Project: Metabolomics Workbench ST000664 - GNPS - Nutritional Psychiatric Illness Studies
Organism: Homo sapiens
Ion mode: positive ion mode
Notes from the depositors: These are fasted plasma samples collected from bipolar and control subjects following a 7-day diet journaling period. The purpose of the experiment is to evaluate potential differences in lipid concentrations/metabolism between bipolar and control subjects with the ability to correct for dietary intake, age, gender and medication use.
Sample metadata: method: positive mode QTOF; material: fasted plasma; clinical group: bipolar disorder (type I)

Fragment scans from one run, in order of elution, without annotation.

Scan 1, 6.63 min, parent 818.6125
184.0737 / 4898
635.4973 / 500
759.5692 / 1379
760.5736 / 10000
784.5833 / 1776
785.5848 / 1404
806.5607 / 485
808.5836 / 528
809.5855 / 721
810.5981 / 600

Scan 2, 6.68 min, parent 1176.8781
184.0738 / 870
758.5675 / 812
759.5690 / 573
766.5750 / 494
784.5811 / 10000
785.5839 / 5322
786.5902 / 662
810.5961 / 590

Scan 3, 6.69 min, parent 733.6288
184.0738 / 10000
185.0767 / 3140
186.0783 / 1214
715.5983 / 454

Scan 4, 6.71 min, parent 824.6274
184.0735 / 1366
766.5726 / 10000
824.6160 / 2683

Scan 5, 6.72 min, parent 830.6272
184.0732 / 1234
647.4960 / 1036
771.4885 / 1155
772.5829 / 10000

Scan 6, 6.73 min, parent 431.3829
116.9656 / 999
134.9812 / 298
137.0965 / 438
165.0909 / 6108
195.0369 / 4248
237.0850 / 6128
431.3873 / 10000

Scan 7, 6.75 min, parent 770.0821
184.0730 / 10000
185.0761 / 1612
628.5399 / 415

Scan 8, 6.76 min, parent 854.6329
184.0728 / 1067
796.5834 / 10000
854.6366 / 1954

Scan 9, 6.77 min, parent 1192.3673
184.0732 / 2218
768.5838 / 8960
772.5812 / 2888
782.5684 / 1843
784.5779 / 4746
792.5956 / 3159
806.5612 / 2129
808.5773 / 2356
810.5935 / 2649
1192.3567 / 10000

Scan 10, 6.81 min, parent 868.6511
184.0730 / 1099
810.5970 / 10000
868.6479 / 1790

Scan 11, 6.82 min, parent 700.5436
337.2740 / 10000
364.2615 / 4061
460.2809 / 618
559.5075 / 2644

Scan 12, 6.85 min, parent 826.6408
184.0727 / 1375
768.5878 / 10000
826.6370 / 1805

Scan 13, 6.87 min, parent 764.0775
125.0001 / 467
184.0736 / 10000
185.0770 / 4013
186.0784 / 3203
187.0822 / 464
579.5342 / 1584

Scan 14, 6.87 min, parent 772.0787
184.0734 / 10000
599.5015 / 1172
600.5016 / 566
723.4903 / 1572
724.4915 / 1115
760.5826 / 10000
761.5870 / 7544
762.5848 / 576
766.5795 / 671
772.0740 / 1703

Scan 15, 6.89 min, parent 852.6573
184.0733 / 1192
794.6043 / 10000
852.6542 / 1486

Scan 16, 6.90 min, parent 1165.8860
184.0725 / 1279
760.5809 / 10000
761.5869 / 4558
762.5899 / 629
768.5793 / 507
794.6026 / 467
810.5983 / 3882
811.6066 / 2483

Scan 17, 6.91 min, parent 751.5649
361.2734 / 9103
362.2766 / 10000
364.2598 / 1133
365.2631 / 849
387.2893 / 2345
388.2928 / 2786
390.2763 / 6440
391.2791 / 5694
485.2850 / 1069
610.5244 / 8683

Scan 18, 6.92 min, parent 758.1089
184.0734 / 10000

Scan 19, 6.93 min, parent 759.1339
184.0732 / 10000
185.0763 / 797

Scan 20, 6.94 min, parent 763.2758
184.0731 / 10000
185.0760 / 3423
186.0773 / 2225

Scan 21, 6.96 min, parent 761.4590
125.0003 / 677
184.0733 / 10000
185.0763 / 3945
759.1418 / 1255

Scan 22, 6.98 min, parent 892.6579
184.0729 / 800
834.5985 / 10000
892.6513 / 1527

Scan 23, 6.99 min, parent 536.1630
147.0651 / 975
221.0842 / 592
281.0514 / 8877
299.0613 / 1121
326.9660 / 1656
341.0188 / 1066
415.0358 / 2551
503.1073 / 3445
519.1378 / 2676
536.1660 / 10000

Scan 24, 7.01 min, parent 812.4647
184.0736 / 10000
185.0765 / 3633
186.0778 / 1335
809.9917 / 618

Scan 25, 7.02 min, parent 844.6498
184.0737 / 1172
786.5983 / 10000
844.6501 / 1516

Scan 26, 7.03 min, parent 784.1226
184.0733 / 10000
185.0783 / 492
760.5874 / 451
761.5862 / 790
762.5873 / 741
763.5864 / 408

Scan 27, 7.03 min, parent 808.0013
184.0735 / 3953
749.5062 / 468
786.5991 / 8540
787.6010 / 10000
788.6047 / 2920

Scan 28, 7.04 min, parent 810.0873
184.0735 / 10000
808.0027 / 496
808.5745 / 406

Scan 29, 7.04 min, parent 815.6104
184.0733 / 1752
185.0781 / 338
186.0794 / 427
524.3691 / 241
786.6064 / 1322
810.5988 / 2998
811.5875 / 159
815.6136 / 10000

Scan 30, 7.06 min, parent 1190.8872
184.0723 / 1064
760.5848 / 435
774.5955 / 427
786.5975 / 10000
787.6005 / 3762
808.5798 / 7339
809.5835 / 4124
810.5974 / 2859
811.6046 / 550
1190.8845 / 3691

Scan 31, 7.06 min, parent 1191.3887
184.0737 / 750
786.6006 / 10000
787.6024 / 1836
808.5764 / 1552
809.5882 / 1357
810.5977 / 5181
811.6085 / 463
1191.3925 / 1047

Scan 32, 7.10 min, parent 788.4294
124.9998 / 437
184.0729 / 10000
185.0760 / 4230
186.0774 / 1658
786.0697 / 801

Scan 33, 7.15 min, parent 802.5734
184.0733 / 2610
442.3113 / 454
603.5288 / 548
744.5859 / 10000
786.5936 / 617
794.6042 / 445
796.5896 / 639

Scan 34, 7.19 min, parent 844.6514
184.0739 / 1106
786.5978 / 10000
844.6502 / 1459

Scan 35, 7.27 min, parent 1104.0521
264.2674 / 676
516.5141 / 468
534.5223 / 10000
552.5327 / 4475
812.6207 / 478
1104.0569 / 2186

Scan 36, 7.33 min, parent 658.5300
203.1810 / 383
269.2276 / 605
285.2226 / 378
287.2388 / 880
337.2732 / 6826
339.2891 / 3069
361.2734 / 1225
623.5024 / 3521
641.5146 / 4497
658.5369 / 10000

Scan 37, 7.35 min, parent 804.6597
184.0730 / 1476
746.6044 / 10000
804.6545 / 3057

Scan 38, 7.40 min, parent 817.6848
184.0745 / 3188
759.5623 / 1135
759.6326 / 10000
817.6740 / 8496

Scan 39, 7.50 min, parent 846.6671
184.0738 / 1124
788.6130 / 10000
846.6614 / 1960

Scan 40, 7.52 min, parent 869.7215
184.0733 / 1683
811.6649 / 10000
869.7150 / 1228

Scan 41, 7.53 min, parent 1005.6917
184.0730 / 1316
810.5942 / 470
811.5907 / 1608
811.6647 / 10000
1005.6907 / 2651

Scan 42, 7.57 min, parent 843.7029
184.0735 / 2119
785.5828 / 814
785.6508 / 10000
843.7032 / 1589

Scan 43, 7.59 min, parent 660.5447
289.2545 / 774
335.2613 / 478
337.2747 / 5142
339.2916 / 2921
361.2737 / 1314
363.2895 / 3046
365.3057 / 645
389.3005 / 616
625.5186 / 8770
643.5309 / 10000

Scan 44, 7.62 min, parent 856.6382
184.0739 / 1641
798.6290 / 9692
856.6395 / 10000

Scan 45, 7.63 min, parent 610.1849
221.0840 / 809
266.9995 / 818
281.0510 / 929
311.2584 / 1025
313.2732 / 2126
337.2733 / 1616
339.2890 / 1035
355.0695 / 4949
575.5010 / 4434
610.1823 / 10000

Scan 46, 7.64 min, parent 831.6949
184.0733 / 2988
773.6454 / 5732
831.6928 / 10000

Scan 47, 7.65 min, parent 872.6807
184.0733 / 1201
814.6312 / 10000

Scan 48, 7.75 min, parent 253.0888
59.0634 / 4124
116.9686 / 6436
134.9788 / 531
195.0366 / 10000
253.0896 / 1042

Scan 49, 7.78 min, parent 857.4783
184.0732 / 1560
195.0357 / 3462
799.6614 / 10000
857.4793 / 5923

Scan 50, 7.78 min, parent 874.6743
184.0734 / 1395
815.6309 / 176
816.6367 / 1453
874.6647 / 10000

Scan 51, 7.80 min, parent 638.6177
337.2718 / 684
338.2769 / 1292
339.2843 / 1644
340.2921 / 1472
341.2948 / 1039
603.5226 / 10000
621.5327 / 1332

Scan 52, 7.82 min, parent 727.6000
59.0628 / 2134
195.0284 / 331
337.0907 / 186
544.4975 / 237
642.5174 / 801
668.4791 / 263
686.4074 / 858
686.4402 / 2749
727.5928 / 10000

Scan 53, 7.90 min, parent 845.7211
184.0738 / 1908
787.6643 / 10000
845.7159 / 1501

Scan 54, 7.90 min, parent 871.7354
184.0739 / 1659
813.6810 / 10000
871.7339 / 1399

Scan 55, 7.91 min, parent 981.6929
184.0737 / 1409
787.6663 / 10000
981.6936 / 2277

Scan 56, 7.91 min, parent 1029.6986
776.5886 / 1260
835.6608 / 10000
1029.6910 / 1722

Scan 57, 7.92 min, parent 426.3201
86.0980 / 130
118.9212 / 197
162.9471 / 1311
184.0724 / 306
240.0336 / 271
264.2716 / 1196
374.3827 / 286
387.7791 / 226
417.3181 / 1368
426.3211 / 10000

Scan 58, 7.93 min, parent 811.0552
184.0739 / 621
264.2688 / 2949
612.6049 / 1318
627.5846 / 1447
630.6147 / 5040
648.6268 / 574
751.5769 / 2702
792.6672 / 10000

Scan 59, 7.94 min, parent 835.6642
652.5961 / 1163
776.5877 / 2225
835.6602 / 10000

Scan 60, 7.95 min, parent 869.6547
184.0738 / 1069
750.5762 / 797
793.6739 / 1028
809.6402 / 5693
811.5984 / 10000
869.6591 / 2581
